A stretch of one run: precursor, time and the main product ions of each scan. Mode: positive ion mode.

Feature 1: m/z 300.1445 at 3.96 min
strong (>30%): 282.179 283.174
medium (5-30%): 99.030 218.931 240.725 244.247 257.981 281.174
weak (<5%): 238.878 264.270

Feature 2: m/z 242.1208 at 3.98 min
strong (>30%): 224.151 225.229
medium (5-30%): 95.049 146.172 167.062 183.179 196.076 198.168 201.177 206.250
weak (<5%): 123.112 140.006 194.133

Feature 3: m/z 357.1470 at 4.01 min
strong (>30%): 265.301 283.289 311.350 339.269
medium (5-30%): 125.084 247.268 257.188 295.154 296.992 303.118 312.343 328.096 341.053 348.896

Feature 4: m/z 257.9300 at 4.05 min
strong (>30%): 197.963 200.197 203.070 216.997 239.156 240.214 241.075
medium (5-30%): 95.041 165.110 167.895 212.149 222.963 230.257 235.249

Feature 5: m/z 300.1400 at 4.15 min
strong (>30%): 282.259 283.088
medium (5-30%): 124.074 199.037 223.151 239.910 247.174 264.140 283.751
weak (<5%): 231.104 258.151

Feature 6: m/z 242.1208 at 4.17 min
strong (>30%): 200.223 224.115 225.223
medium (5-30%): 107.088 109.065 123.046 169.115 171.222 184.025 184.898 201.067 207.188 208.217 211.228

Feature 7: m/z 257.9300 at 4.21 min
strong (>30%): 239.123 240.210 241.177
medium (5-30%): 97.004 111.026 117.140 119.029 195.008 216.901 221.170 222.108 226.106 229.001 230.219

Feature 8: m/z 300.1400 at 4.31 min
strong (>30%): 282.303 283.210
medium (5-30%): 241.153 265.164
weak (<5%): 237.009

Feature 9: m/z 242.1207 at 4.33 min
strong (>30%): 182.124 206.128 224.268 225.165
medium (5-30%): 135.079 143.034 149.010 156.116 169.155 183.208 196.009 197.173 199.998 200.959

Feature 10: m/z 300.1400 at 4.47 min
strong (>30%): 282.277 283.235
medium (5-30%): 123.114 171.101 195.203 197.103 200.240 239.836 254.226 258.267 265.227
weak (<5%): 71.011 114.106

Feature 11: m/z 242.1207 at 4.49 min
strong (>30%): 182.047 200.147 224.261 225.221
medium (5-30%): 98.001 111.090 123.124 124.094 153.098 183.176 200.951 205.175 207.220 209.117

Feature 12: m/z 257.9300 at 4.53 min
strong (>30%): 216.888 239.064 240.180 241.160
medium (5-30%): 99.013 170.088 183.176 184.189 196.993 199.191 215.218 222.166 230.234 235.141

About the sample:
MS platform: LTQ Velos ETD
Study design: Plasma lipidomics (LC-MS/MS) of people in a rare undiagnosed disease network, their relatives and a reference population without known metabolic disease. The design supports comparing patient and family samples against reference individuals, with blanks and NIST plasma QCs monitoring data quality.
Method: LC-MS/MS lipidomics positive mode
Run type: blank
Project: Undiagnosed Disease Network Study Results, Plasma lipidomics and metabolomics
